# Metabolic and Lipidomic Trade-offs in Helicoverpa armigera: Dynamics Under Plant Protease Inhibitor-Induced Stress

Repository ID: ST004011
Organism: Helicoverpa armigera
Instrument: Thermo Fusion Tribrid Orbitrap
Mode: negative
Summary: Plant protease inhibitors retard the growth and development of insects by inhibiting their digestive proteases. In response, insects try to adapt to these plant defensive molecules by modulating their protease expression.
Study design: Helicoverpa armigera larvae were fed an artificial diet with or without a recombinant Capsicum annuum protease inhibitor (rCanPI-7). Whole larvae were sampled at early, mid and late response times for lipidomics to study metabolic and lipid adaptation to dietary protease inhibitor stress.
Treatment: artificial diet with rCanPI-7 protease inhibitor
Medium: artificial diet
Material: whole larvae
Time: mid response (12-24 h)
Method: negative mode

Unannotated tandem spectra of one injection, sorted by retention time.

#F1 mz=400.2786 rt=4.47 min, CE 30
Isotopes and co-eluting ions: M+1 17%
77.608 15, 81.551 16, 87.081 18, 91.897 19, 98.155 15, 123.517 15, 133.533 16, 152.442 15, 173.487 100, 375.566 20, 377.071 16

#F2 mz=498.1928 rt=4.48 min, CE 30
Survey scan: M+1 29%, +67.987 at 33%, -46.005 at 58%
88.928 13, 99.926 49, 100.934 100, 103.905 13, 116.928 22, 144.923 18, 145.931 13, 146.975 23, 154.944 13, 155.952 39, 172.954 24, 190.965 26, 239.943 15, 279.233 15, 381.174 25, 396.996 14

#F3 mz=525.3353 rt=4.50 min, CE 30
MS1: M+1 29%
78.959 97, 85.081 14, 98.081 15, 107.989 16, 174.956 24, 221.244 17, 267.211 16, 270.748 17, 366.054 16, 408.173 15, 525.334 100

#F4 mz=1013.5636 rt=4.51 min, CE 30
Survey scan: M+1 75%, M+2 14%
100.119 87, 132.176 79, 180.087 84, 200.918 73, 342.912 85, 484.668 100, 743.313 78, 769.314 88, 913.283 90, 983.225 85

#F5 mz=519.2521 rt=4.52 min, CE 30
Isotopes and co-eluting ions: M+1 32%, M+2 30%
156.156 69, 167.209 84, 178.949 100, 220.073 72, 229.851 73, 249.832 78, 284.062 87, 511.743 83

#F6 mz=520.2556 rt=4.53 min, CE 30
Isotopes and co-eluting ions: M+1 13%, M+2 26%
93.946 32, 100.013 40, 107.005 36, 152.995 100, 188.197 37, 196.045 41, 224.755 40, 435.735 35, 510.993 35

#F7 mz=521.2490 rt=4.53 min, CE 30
112.986 100, 180.973 18, 248.961 16

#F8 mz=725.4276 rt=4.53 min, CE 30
75.049 10, 77.896 10, 112.985 30, 136.883 11, 172.833 10, 180.973 15, 248.961 19, 257.155 31, 305.097 10, 387.065 11, 401.889 11, 431.413 10, 514.509 11, 517.950 12, 605.388 16, 720.491 12, 725.429 100

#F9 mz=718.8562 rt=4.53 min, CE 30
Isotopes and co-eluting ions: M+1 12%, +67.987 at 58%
83.912 9, 90.879 7, 111.036 8, 114.875 7, 174.956 47, 242.944 100, 243.869 7, 310.932 22, 512.405 8

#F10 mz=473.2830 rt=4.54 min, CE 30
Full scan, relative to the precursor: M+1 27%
79.935 6, 148.820 13, 148.832 36, 205.897 7, 384.316 6, 455.551 7, 473.283 100

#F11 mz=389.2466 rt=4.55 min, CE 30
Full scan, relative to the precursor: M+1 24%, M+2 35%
77.375 21, 100.959 23, 106.411 20, 133.455 25, 173.487 100, 255.822 25

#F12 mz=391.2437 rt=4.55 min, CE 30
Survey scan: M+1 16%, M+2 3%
102.956 21, 149.979 15, 156.854 14, 165.852 15, 186.930 64, 186.939 100, 213.148 13, 254.915 17, 254.928 20, 368.261 14, 368.389 16

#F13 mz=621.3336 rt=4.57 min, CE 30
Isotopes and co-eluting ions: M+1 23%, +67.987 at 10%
78.959 42, 83.936 7, 112.985 9, 148.813 12, 148.821 20, 148.829 29, 148.837 31, 148.845 20, 148.852 11, 148.860 9, 148.874 9, 162.873 8, 167.173 7, 170.823 8, 198.252 7, 333.204 7, 352.425 7, 357.089 100, 374.235 7, 395.426 7, 459.349 14, 480.244 7, 485.285 14, 621.337 41

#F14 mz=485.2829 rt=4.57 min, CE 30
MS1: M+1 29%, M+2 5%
173.489 2, 485.283 100

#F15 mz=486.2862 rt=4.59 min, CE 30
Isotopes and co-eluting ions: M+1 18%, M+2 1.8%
104.932 1, 129.975 1, 228.895 1, 264.274 1, 264.731 1, 281.076 1, 328.233 1, 328.256 1, 486.286 100

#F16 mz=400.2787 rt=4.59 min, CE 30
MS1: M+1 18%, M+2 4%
85.926 75, 86.949 82, 123.860 85, 175.831 100, 226.760 84, 333.794 92

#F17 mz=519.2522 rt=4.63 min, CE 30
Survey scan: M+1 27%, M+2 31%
296.148 100, 370.244 86, 453.143 87, 510.249 97

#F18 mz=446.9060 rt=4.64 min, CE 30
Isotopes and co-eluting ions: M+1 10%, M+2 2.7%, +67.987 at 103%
146.961 5, 174.956 100, 242.944 9

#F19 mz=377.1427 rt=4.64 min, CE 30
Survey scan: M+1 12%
84.938 20, 99.925 39, 100.933 37, 104.954 40, 116.928 100, 340.940 12, 343.225 13, 377.142 27

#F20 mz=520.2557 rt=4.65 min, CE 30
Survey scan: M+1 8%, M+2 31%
131.025 72, 152.996 100, 160.201 63, 194.941 62, 225.828 59, 275.059 59, 401.762 66, 431.181 76

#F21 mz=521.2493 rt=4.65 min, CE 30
112.986 100, 180.973 21, 248.961 13, 338.880 3

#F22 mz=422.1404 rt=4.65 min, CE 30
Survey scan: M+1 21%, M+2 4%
99.926 63, 100.934 100, 116.929 31, 134.957 6, 144.923 15, 271.169 6, 341.119 7, 377.142 22

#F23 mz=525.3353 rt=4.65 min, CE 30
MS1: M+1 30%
78.959 85, 83.985 21, 97.036 18, 147.018 19, 148.810 23, 148.816 35, 148.823 33, 148.828 37, 148.835 100, 148.840 32, 148.846 42, 148.852 30, 148.914 24, 174.050 18, 174.956 30, 255.970 17, 264.816 16, 271.129 18, 293.727 19, 525.335 59

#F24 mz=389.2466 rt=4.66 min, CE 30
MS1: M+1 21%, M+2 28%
81.756 24, 99.808 22, 111.199 22, 134.785 24, 173.484 100, 173.493 53, 174.957 23, 194.967 22, 360.230 24

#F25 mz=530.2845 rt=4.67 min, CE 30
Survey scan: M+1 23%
75.964 57, 95.998 56, 189.931 73, 194.883 70, 198.097 75, 265.228 79, 377.293 77, 447.853 70, 462.299 100

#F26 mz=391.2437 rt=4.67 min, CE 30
75.031 15, 90.972 16, 102.957 45, 108.853 17, 110.025 24, 151.050 18, 160.968 19, 186.929 78, 186.939 100, 243.308 17, 244.181 19, 254.927 47, 347.192 20, 371.157 19

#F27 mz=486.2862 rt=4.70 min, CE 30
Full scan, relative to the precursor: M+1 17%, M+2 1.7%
148.125 1, 380.304 1, 484.500 2, 486.286 100

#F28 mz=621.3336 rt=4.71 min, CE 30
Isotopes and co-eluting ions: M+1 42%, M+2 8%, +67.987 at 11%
76.047 8, 78.959 36, 85.997 8, 93.062 7, 96.969 9, 102.021 7, 151.040 100, 167.927 8, 196.996 8, 323.103 10, 357.089 78, 621.335 51

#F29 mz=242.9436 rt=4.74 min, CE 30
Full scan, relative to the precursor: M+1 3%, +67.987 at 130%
76.955 4, 101.047 3, 103.936 3, 118.966 8, 142.174 3, 146.961 100, 166.036 3, 174.956 20

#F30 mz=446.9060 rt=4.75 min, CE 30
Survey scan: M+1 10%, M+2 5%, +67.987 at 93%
146.961 5, 174.956 100, 242.944 7

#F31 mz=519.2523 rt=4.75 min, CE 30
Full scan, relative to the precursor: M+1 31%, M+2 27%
83.052 70, 84.971 81, 93.870 88, 104.030 80, 347.076 87, 359.443 70, 459.942 100, 505.945 92

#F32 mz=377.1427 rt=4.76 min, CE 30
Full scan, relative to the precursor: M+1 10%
84.939 13, 99.926 53, 100.934 39, 104.954 56, 112.986 14, 116.928 100, 121.157 12, 215.175 13, 240.165 13, 357.418 14, 362.330 11, 377.143 27

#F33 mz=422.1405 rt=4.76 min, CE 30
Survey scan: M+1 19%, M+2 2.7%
79.957 6, 99.926 68, 100.934 100, 116.928 30, 144.923 14, 280.983 6, 340.211 6, 359.133 7, 368.381 6, 377.144 21, 409.288 7

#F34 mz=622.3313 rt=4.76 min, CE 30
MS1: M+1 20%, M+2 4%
78.959 13, 82.893 15, 151.040 100, 152.043 35, 191.895 15, 357.089 27, 358.091 25, 453.470 16

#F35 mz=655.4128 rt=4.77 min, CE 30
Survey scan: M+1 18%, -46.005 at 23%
110.921 2, 112.876 3, 117.857 2, 187.028 2, 205.159 10, 257.155 3, 258.158 4, 259.170 3, 277.181 47, 277.882 2, 278.185 5, 347.223 37, 368.921 2, 395.244 10, 407.448 2, 437.255 56, 447.348 8, 652.954 3, 655.416 100

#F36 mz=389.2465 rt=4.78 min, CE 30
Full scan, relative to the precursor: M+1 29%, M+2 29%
94.187 48, 96.946 51, 103.664 47, 104.250 46, 173.485 100, 189.926 45, 207.738 48, 314.773 48

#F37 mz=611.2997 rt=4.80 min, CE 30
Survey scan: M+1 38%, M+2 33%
82.028 43, 129.112 40, 130.853 40, 132.035 38, 132.078 43, 214.049 49, 233.765 45, 280.307 44, 288.331 41, 339.217 100, 407.174 48, 456.203 49

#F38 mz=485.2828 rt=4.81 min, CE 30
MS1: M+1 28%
84.972 1, 86.995 1, 92.031 1, 112.986 1, 131.030 1, 165.871 1, 187.120 1, 210.937 1, 288.041 1, 485.283 100

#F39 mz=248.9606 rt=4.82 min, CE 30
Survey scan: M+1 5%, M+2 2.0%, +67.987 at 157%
82.610 4, 112.986 100, 135.828 3, 173.474 4, 173.491 18

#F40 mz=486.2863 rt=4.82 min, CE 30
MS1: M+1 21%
138.973 2, 351.065 2, 387.405 3, 404.667 3, 407.347 2, 445.394 2, 486.286 100

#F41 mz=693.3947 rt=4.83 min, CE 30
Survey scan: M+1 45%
205.160 6, 277.181 19, 279.843 4, 347.223 25, 348.226 4, 374.305 4, 395.242 8, 421.325 5, 437.255 50, 438.258 7, 439.261 7, 494.299 4, 528.415 4, 605.913 5, 629.765 4, 655.422 100, 657.428 38

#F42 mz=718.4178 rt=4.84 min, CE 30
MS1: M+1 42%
78.517 10, 85.185 12, 86.858 11, 135.674 12, 140.434 11, 148.714 12, 149.773 11, 149.780 11, 173.490 100, 182.031 13, 214.389 12, 221.523 13, 242.943 12, 299.661 12, 388.791 13

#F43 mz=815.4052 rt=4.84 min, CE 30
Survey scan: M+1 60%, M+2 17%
100.934 100, 158.975 44

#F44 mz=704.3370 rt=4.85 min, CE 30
107.076 5, 112.986 100, 185.923 5, 263.148 6, 355.031 5, 409.666 6, 438.256 8, 439.262 17, 440.264 13, 656.425 8, 658.433 54

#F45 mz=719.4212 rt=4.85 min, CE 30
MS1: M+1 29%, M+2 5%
116.980 37, 127.051 45, 129.827 34, 172.069 36, 174.956 85, 182.877 32, 242.943 100, 290.116 37, 307.853 34, 339.010 37, 439.281 41, 486.922 35

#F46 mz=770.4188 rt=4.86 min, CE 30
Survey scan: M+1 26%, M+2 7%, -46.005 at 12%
81.009 7, 112.024 6, 112.986 100, 122.065 8, 148.810 11, 148.818 14, 148.826 22, 148.836 28, 148.845 14, 148.853 13, 148.862 7, 219.011 6, 243.950 6, 247.245 7, 295.229 27, 450.816 7, 610.364 6, 618.179 7, 678.406 32

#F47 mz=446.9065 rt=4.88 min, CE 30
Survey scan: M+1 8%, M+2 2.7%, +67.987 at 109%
146.961 4, 174.956 100, 242.944 9

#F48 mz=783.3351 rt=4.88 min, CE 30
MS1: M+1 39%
126.905 100, 238.932 4

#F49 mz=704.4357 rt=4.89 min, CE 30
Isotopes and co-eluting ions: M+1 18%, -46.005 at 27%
112.986 84, 126.081 5, 200.252 6, 277.181 12, 278.184 15, 347.223 6, 348.226 10, 397.253 5, 434.425 6, 438.259 16, 439.262 29, 440.264 20, 593.412 6, 658.431 100

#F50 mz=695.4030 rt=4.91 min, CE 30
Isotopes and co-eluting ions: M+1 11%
75.011 22, 77.871 23, 110.015 24, 152.881 23, 154.001 20, 220.054 22, 322.106 24, 339.219 25, 406.100 22, 439.261 29, 448.788 27, 459.687 22, 474.516 23, 657.429 100

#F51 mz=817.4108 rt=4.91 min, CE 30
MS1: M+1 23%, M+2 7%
100.934 100, 101.934 43, 102.932 19, 146.104 10, 158.976 56, 159.977 11, 204.929 12, 406.704 14, 487.731 12, 627.538 13, 654.981 12, 708.473 12
